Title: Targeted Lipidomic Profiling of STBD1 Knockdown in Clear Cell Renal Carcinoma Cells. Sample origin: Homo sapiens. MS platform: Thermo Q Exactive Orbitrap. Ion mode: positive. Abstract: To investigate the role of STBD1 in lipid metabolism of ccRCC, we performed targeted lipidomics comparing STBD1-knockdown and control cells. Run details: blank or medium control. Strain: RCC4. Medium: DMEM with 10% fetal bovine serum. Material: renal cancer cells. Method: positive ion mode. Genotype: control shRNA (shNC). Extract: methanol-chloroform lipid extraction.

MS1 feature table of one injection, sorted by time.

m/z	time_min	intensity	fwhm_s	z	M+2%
414.868	12.74	3.8e4	24	-	-
687.443	12.74	3.3e4	15	-	-
804.586	12.74	3.3e4	10	1	-
272.944	12.74	2.8e4	11	-	-
562.403	12.74	2.6e4	11	-	-
513.420	12.74	2.5e4	41	-	-
254.248	12.74	2.3e4	39	-	-
721.596	12.76	1.0e5	10	1	-
640.588	12.76	8.9e4	10	1	-
713.531	12.76	6.4e4	10	1	-
918.618	12.76	6.0e4	16	1	-
850.671	12.76	4.2e4	8	-	-
940.601	12.76	2.8e4	29	-	-
671.559	12.79	4.8e5	8	1	10
661.517	12.79	3.7e5	8	1	14
844.681	12.79	2.9e5	23	-	-
838.686	12.79	2.2e5	11	1	-
658.612	12.79	1.4e5	7	-	-
1268.099	12.79	9.6e4	6	1	-
892.678	12.79	8.1e4	16	1	-
905.671	12.79	7.6e4	15	1	-
687.535	12.79	6.7e4	10	-	-
703.502	12.79	5.1e4	6	-	-
666.605	12.79	4.6e4	8	1	-
1041.645	12.79	2.8e4	10	-	-
870.696	12.82	4.2e5	22	1	20
848.694	12.82	1.2e5	8	1	-
636.630	12.82	9.0e4	7	-	-
818.664	12.82	6.9e4	18	1	-
866.662	12.82	4.8e4	23	-	-
920.710	12.82	3.7e4	19	-	-
973.658	12.82	2.8e4	10	1	-
772.275	12.84	7.3e4	7	1	55
822.679	12.87	2.8e5	8	1	17
845.684	12.87	1.5e5	24	-	-
800.699	12.87	1.2e5	8	-	-
655.688	12.87	7.8e4	8	1	-
638.644	12.87	3.0e4	7	-	-
867.666	12.92	3.9e4	23	-	-
686.585	12.95	5.7e5	6	1	14
976.767	12.95	4.6e5	6	1	22
749.750	12.95	4.1e5	6	1	12
692.667	12.95	3.8e5	8	1	-
998.748	12.95	3.5e5	6	1	-
838.717	12.95	2.9e5	6	1	18
735.734	12.95	2.7e5	8	1	-
706.683	12.95	2.4e5	8	1	-
820.704	12.95	1.2e5	6	1	-
738.598	12.95	1.0e5	6	-	-
654.616	12.95	1.0e5	6	-	-
652.661	12.95	8.5e4	6	-	-
721.719	12.95	7.9e4	8	1	-
612.609	12.95	7.9e4	6	-	-
732.649	12.95	5.5e4	6	-	-
773.655	12.95	4.9e4	8	-	-
876.665	12.95	3.9e4	10	-	-
894.693	12.95	2.8e4	19	-	-
699.687	12.95	2.7e4	8	-	-
895.696	12.95	2.6e4	8	-	-
534.562	12.95	2.3e4	18	-	-
1292.219	12.98	2.9e5	5	-	-
679.585	12.98	1.0e5	6	-	-
705.601	12.98	8.0e4	11	1	-
872.612	12.98	5.5e4	10	-	-
719.741	12.98	4.3e4	13	-	-
828.649	13.01	4.5e5	10	1	15
1482.302	13.01	2.1e5	5	1	-
660.569	13.01	1.2e5	8	1	-
896.711	13.01	1.0e5	26	1	31
628.601	13.01	8.4e4	8	-	-
710.723	13.01	7.8e4	6	-	-
459.249	13.01	5.5e4	11	-	-
522.562	13.01	3.9e4	14	-	-
279.093	13.01	3.5e4	16	-	-
555.591	13.01	3.0e4	14	-	-
327.216	13.01	2.8e4	39	-	-
309.206	13.01	2.7e4	29	-	-
221.153	13.01	2.7e4	52	-	-
271.154	13.01	2.4e4	52	-	-
395.406	13.03	4.2e5	77	2	-
902.668	13.03	3.6e5	8	1	17
1456.286	13.03	3.5e5	6	1	-
892.639	13.03	2.5e5	8	1	44
666.651	13.03	2.4e5	8	1	-
680.667	13.03	2.4e5	6	-	-
913.819	13.03	2.0e5	6	-	-
856.736	13.03	1.8e5	6	-	-
723.734	13.03	1.3e5	8	1	-
709.719	13.03	1.0e5	6	-	-
745.766	13.03	1.0e5	9	1	-
473.265	13.03	8.9e4	11	1	-
833.678	13.03	8.8e4	5	-	-
264.268	13.03	8.0e4	8	-	-
614.623	13.03	7.5e4	6	-	-
679.720	13.03	7.4e4	90	1	-
1038.644	13.03	7.1e4	8	1	-
208.666	13.03	6.8e4	6	-	-
502.317	13.03	6.7e4	13	1	-
919.658	13.03	5.4e4	8	-	-
954.637	13.03	5.0e4	6	-	-
428.385	13.03	4.6e4	11	-	-
576.418	13.03	4.0e4	11	-	-
964.638	13.03	3.5e4	6	-	-
330.264	13.03	3.3e4	14	-	-
245.138	13.03	3.2e4	43	-	-
330.337	13.03	3.1e4	13	-	-
206.190	13.03	3.0e4	79	-	-
239.164	13.03	2.9e4	23	-	-
355.248	13.03	2.9e4	15	-	-
372.347	13.03	2.8e4	16	-	-
272.258	13.03	2.8e4	26	-	-
388.254	13.03	2.7e4	16	-	-
443.421	13.03	2.5e4	10	-	-
941.603	13.03	2.3e4	22	-	-
696.627	13.06	1.9e5	8	1	-
824.615	13.06	1.6e5	8	1	-
674.645	13.06	6.1e4	7	-	-
661.613	13.06	4.4e4	6	-	-
863.877	13.06	3.5e4	14	-	-
465.453	13.06	2.7e4	14	-	-
209.117	13.06	2.6e4	21	-	-
846.596	13.09	7.8e4	13	1	-
914.584	13.09	2.3e4	8	-	-
843.733	13.14	2.2e4	18	-	-
686.585	13.17	1.5e5	8	1	-
807.542	13.17	9.5e4	8	1	31
388.908	13.17	2.8e4	21	-	-
502.374	13.17	2.6e4	16	-	-
371.243	13.17	2.3e4	21	-	-
947.287	13.19	5.6e5	8	1	80
817.717	13.19	3.3e5	13	1	19
621.703	13.19	1.1e5	6	-	-
362.927	13.19	7.8e4	163	-	-
350.267	13.19	5.7e4	300	-	-
263.237	13.19	4.2e4	31	-	-
328.256	13.19	4.1e4	26	-	-
209.154	13.19	3.5e4	37	-	-
280.890	13.19	3.3e4	18	-	-
213.112	13.19	3.3e4	116	-	-
262.253	13.19	2.8e4	29	-	-
701.411	13.19	2.4e4	25	-	-
907.686	13.19	2.3e4	15	-	-
660.677	13.19	2.2e4	32	-	-
288.922	13.22	2.1e5	150	-	-
659.559	13.22	4.8e4	10	-	-
840.704	13.22	4.3e4	10	-	-
409.932	13.22	3.4e4	31	2	-
341.268	13.22	2.6e4	31	-	-
492.885	13.22	2.6e4	61	-	-
469.393	13.22	2.5e4	57	-	-
571.552	13.22	2.4e4	30	-	-
641.672	13.25	7.0e4	5	1	-
234.185	13.25	2.5e4	17	-	-
269.175	13.25	2.3e4	29	-	-
834.719	13.27	4.4e4	13	1	-
697.575	13.27	2.4e4	13	-	-
922.726	13.27	2.2e4	16	-	-
850.631	13.27	2.2e4	7	-	-
862.712	13.30	2.4e5	8	1	-
840.733	13.30	1.0e5	7	-	-
593.671	13.30	4.7e4	7	1	-
695.684	13.30	3.8e4	7	-	-
688.601	13.33	1.1e5	7	-	-
884.712	13.33	3.2e4	18	1	-
848.696	13.36	1.1e5	7	-	-
826.714	13.36	4.4e4	7	-	-
652.661	13.39	5.1e5	5	1	12
852.671	13.39	1.9e5	7	1	19
904.683	13.39	1.0e5	7	1	-
894.656	13.39	9.2e4	7	-	-
473.266	13.39	4.5e4	35	1	-
662.586	13.39	4.4e4	7	-	-
863.878	13.41	2.4e4	38	-	-
676.662	13.44	4.0e4	7	1	-
932.754	13.44	3.4e4	7	-	-
716.655	13.44	3.1e4	7	-	-
684.628	13.47	2.8e5	7	1	-
536.578	13.47	2.5e5	8	1	-
691.745	13.47	2.5e5	7	1	-
644.636	13.47	1.1e5	7	1	-
662.646	13.47	1.0e5	7	1	-
807.544	13.47	6.3e4	7	-	-
690.639	13.47	6.2e4	7	-	-
668.657	13.47	6.1e4	7	-	-
848.697	13.52	3.0e5	8	1	18
636.631	13.52	3.0e5	8	1	-
826.715	13.52	1.2e5	8	1	-
808.705	13.52	5.6e4	8	1	-
829.690	13.52	5.4e4	8	-	-
707.595	13.52	4.0e4	10	-	-
958.770	13.52	3.5e4	8	1	-
618.620	13.55	3.1e5	8	1	11
675.589	13.55	2.3e4	10	-	-
1002.784	13.58	5.7e4	7	-	-
786.639	13.58	5.1e4	12	1	-
1024.766	13.58	4.2e4	9	-	-
816.650	13.58	4.0e4	10	1	-
640.602	13.58	3.8e4	7	-	-
600.609	13.58	3.8e4	7	-	-
688.624	13.58	3.6e4	7	-	-
494.531	13.61	7.8e4	7	-	-
804.685	13.61	2.9e4	22	-	-
536.578	13.67	1.7e5	8	1	-
684.628	13.67	4.6e4	8	-	-
437.194	13.69	1.1e5	269	-	-
830.700	13.69	6.0e4	27	1	-
846.294	13.69	4.4e4	7	-	-
621.523	13.69	3.5e4	5	-	-
673.575	13.72	3.4e5	10	1	10
663.533	13.72	2.8e5	8	1	12
1272.131	13.72	1.9e5	7	-	-
715.546	13.72	1.8e5	7	1	-
1230.120	13.72	1.7e5	7	1	-
695.682	13.72	1.0e5	7	-	-
550.593	13.72	9.8e4	8	-	-
420.885	13.72	7.1e4	147	-	-
705.518	13.72	6.9e4	7	-	-
642.602	13.72	3.4e4	7	-	-
556.861	13.72	2.3e4	46	-	-
354.895	13.72	2.3e4	166	-	-
624.848	13.72	2.2e4	51	-	-
788.653	13.75	3.8e4	10	1	-
689.549	13.75	3.7e4	11	1	-
498.902	13.75	2.8e4	155	-	-
294.939	13.75	2.7e4	101	-	-
631.564	13.77	1.3e5	15	1	-
699.591	13.77	1.2e5	10	1	-
845.881	13.80	1.7e5	8	1	-
964.902	13.83	4.3e5	7	1	21
898.727	13.83	2.7e5	21	1	21
812.790	13.83	6.4e4	112	1	-
686.643	13.83	6.3e4	7	-	-
664.661	13.83	5.7e4	7	-	-
920.710	13.86	4.2e4	15	1	-
662.754	13.86	3.0e4	6	-	-
660.627	13.89	1.7e5	6	1	-
638.645	13.89	1.7e5	6	1	-
850.711	13.89	8.4e4	8	1	-
760.679	13.89	3.2e4	7	-	-
291.195	13.89	3.0e4	16	-	-
872.711	13.91	3.2e5	21	1	24
846.696	13.91	1.0e5	18	1	-
396.409	13.91	6.0e4	128	-	-
705.760	13.91	5.0e4	7	-	-
620.634	13.91	4.3e4	10	-	-
410.857	13.91	3.6e4	145	-	-
566.889	13.91	3.5e4	28	-	-
922.725	13.91	3.3e4	18	1	-
342.869	13.91	3.1e4	18	-	-
924.740	13.91	2.9e4	16	-	-
962.680	13.91	2.7e4	10	-	-
868.677	13.91	2.6e4	21	-	-
800.690	13.91	2.4e4	23	1	-
422.882	13.91	2.2e4	130	-	-
676.661	13.94	2.9e5	8	1	13
658.650	13.94	2.8e5	8	1	-
856.680	13.94	1.3e5	8	1	-
965.252	13.94	8.0e4	6	1	-
424.897	13.94	5.3e4	99	-	-
894.693	13.94	5.1e4	23	1	-
577.519	13.94	4.7e4	18	-	-
603.535	13.94	4.0e4	18	-	-
318.300	13.94	3.8e4	23	-	-
540.536	13.94	3.4e4	18	-	-
878.661	13.94	3.2e4	6	-	-
299.185	13.94	2.6e4	26	-	-
482.856	13.94	2.4e4	21	-	-
232.897	13.94	2.4e4	20	-	-
290.211	13.94	2.4e4	31	-	-
725.607	13.94	2.4e4	10	-	-
305.912	13.94	2.4e4	31	-	-
441.298	13.94	2.2e4	8	-	-
536.166	13.97	3.3e4	18	-	-
840.729	14.02	2.8e5	6	1	15
656.632	14.02	1.5e5	8	1	-
822.719	14.02	1.3e5	6	1	20
283.175	14.02	5.1e4	20	-	-
671.626	14.02	4.2e4	6	-	-
689.643	14.02	3.9e4	8	1	-
285.242	14.02	3.8e4	20	-	-
363.310	14.02	3.7e4	8	-	-
631.722	14.02	3.2e4	6	-	-
633.551	14.02	3.2e4	6	-	-
358.368	14.02	3.1e4	18	-	-
497.425	14.02	2.7e4	21	-	-
272.230	14.02	2.4e4	13	-	-
751.766	14.05	5.7e5	6	1	15
694.682	14.05	4.2e5	6	1	-
852.646	14.05	3.6e5	10	1	12
737.750	14.05	3.6e5	6	1	-
708.698	14.05	2.8e5	6	1	-
874.627	14.05	1.9e5	10	1	-
740.615	14.05	1.6e5	6	1	-
730.586	14.05	1.2e5	6	-	-
723.734	14.05	1.1e5	6	1	-
614.624	14.05	9.5e4	6	1	-
264.268	14.05	6.7e4	6	-	-
942.615	14.05	5.7e4	10	1	-
473.266	14.05	5.3e4	33	-	-
932.587	14.05	3.4e4	8	-	-
576.419	14.05	2.9e4	8	-	-
251.164	14.05	2.5e4	23	-	-
485.468	14.05	2.5e4	18	-	-
685.551	14.07	4.5e4	151	-	-
239.200	14.07	3.2e4	16	-	-
399.309	14.10	3.2e4	91	-	-
811.786	14.13	1.2e5	132	-	-
690.583	14.13	7.5e4	5	-	-
453.168	14.16	4.2e4	63	-	-
502.971	14.18	2.3e4	7	-	-
536.440	14.24	2.4e4	8	-	-
700.660	14.30	1.9e5	8	1	-
678.678	14.30	1.5e5	8	1	15
960.786	14.32	1.6e5	7	1	-
608.636	14.32	4.3e4	7	-	-
864.728	14.35	1.4e5	7	1	-
719.776	14.35	1.0e5	8	1	-
842.746	14.35	8.5e4	7	1	-
817.612	14.35	7.9e4	7	-	-
593.672	14.35	4.2e4	7	1	-
612.645	14.38	4.9e5	8	1	10
690.617	14.38	1.3e5	8	1	-
634.650	14.38	4.1e4	7	-	-
488.873	14.38	3.8e4	125	-	-
986.801	14.40	1.8e5	7	1	-
964.820	14.40	3.9e4	7	-	-
982.786	14.40	3.2e4	8	1	-
564.609	14.49	1.9e5	7	1	-
686.643	14.52	2.8e5	7	1	-
664.662	14.52	1.1e5	7	1	-
646.651	14.52	1.1e5	7	1	-
844.680	14.52	2.3e4	10	-	-
696.629	14.54	3.9e4	8	1	-
579.619	14.57	1.2e5	8	-	-
369.352	14.57	4.3e4	10	-	-
690.507	14.57	3.8e4	143	1	-
356.909	14.57	3.5e4	13	-	-
478.844	14.57	2.9e4	15	-	-
1095.324	14.60	5.0e5	6	1	101
503.977	14.60	2.4e5	6	2	-
1053.301	14.60	1.6e5	6	-	-
413.267	14.60	9.0e4	192	-	-
250.178	14.60	7.1e4	168	-	-
352.898	14.60	6.1e4	152	-	-
666.507	14.60	4.8e4	116	1	-
671.463	14.60	4.2e4	41	-	-
414.868	14.60	3.9e4	28	-	-
265.003	14.60	3.8e4	8	-	-
243.942	14.60	3.2e4	187	-	-
422.303	14.60	3.1e4	97	-	-
346.881	14.60	3.0e4	15	-	-
712.489	14.60	2.8e4	18	-	-
693.445	14.60	2.7e4	68	-	-
258.098	14.60	2.4e4	13	-	-
327.217	14.60	2.4e4	56	-	-
263.571	14.60	2.2e4	6	-	-
216.923	14.63	1.4e5	189	-	-
278.893	14.63	7.4e4	163	-	-
858.731	14.63	2.7e4	20	1	-
624.848	14.63	2.5e4	45	-	-
342.869	14.63	2.4e4	45	-	-
522.561	14.65	1.7e5	7	1	-
701.606	14.65	1.5e5	7	1	-
717.580	14.65	3.3e4	5	-	-
556.861	14.65	2.3e4	84	-	-
727.622	14.68	8.9e4	8	1	-
633.581	14.68	3.6e4	10	-	-
675.591	14.71	4.7e4	7	-	-
578.625	14.74	2.7e5	7	1	-
926.758	14.74	4.8e4	23	1	-
777.745	14.79	2.7e5	7	1	-
874.727	14.79	9.8e4	20	1	20
755.763	14.79	7.0e4	7	-	-
666.677	14.79	6.7e4	10	-	-
688.658	14.79	6.6e4	10	-	-
737.752	14.79	4.8e4	7	-	-
605.551	14.79	3.5e4	17	1	-
900.743	14.82	2.4e5	18	1	18
690.786	14.82	1.2e5	7	1	-
636.667	14.85	1.7e5	7	1	-
658.648	14.85	8.7e4	7	-	-
922.725	14.85	3.9e4	18	1	-
887.689	14.88	5.1e4	5	-	-
660.666	14.90	2.7e5	6	-	-
678.677	14.90	2.6e5	8	1	-
858.696	14.90	1.7e5	8	1	15
903.664	14.90	6.0e4	7	-	-
880.678	14.90	4.9e4	8	1	-
716.632	14.90	4.0e4	5	-	-
902.659	14.90	4.0e4	7	-	-
514.521	14.90	3.7e4	8	-	-
616.651	14.93	7.5e4	6	-	-
592.640	14.93	3.8e4	6	-	-
438.197	14.93	3.2e4	137	-	-
1028.033	14.93	2.2e4	8	-	-
527.529	14.98	8.3e4	10	2	-
1054.049	14.98	3.9e4	7	-	-
1170.344	15.07	4.6e5	8	1	72
1169.343	15.07	3.8e5	6	-	-
218.920	15.07	5.4e4	82	-	-
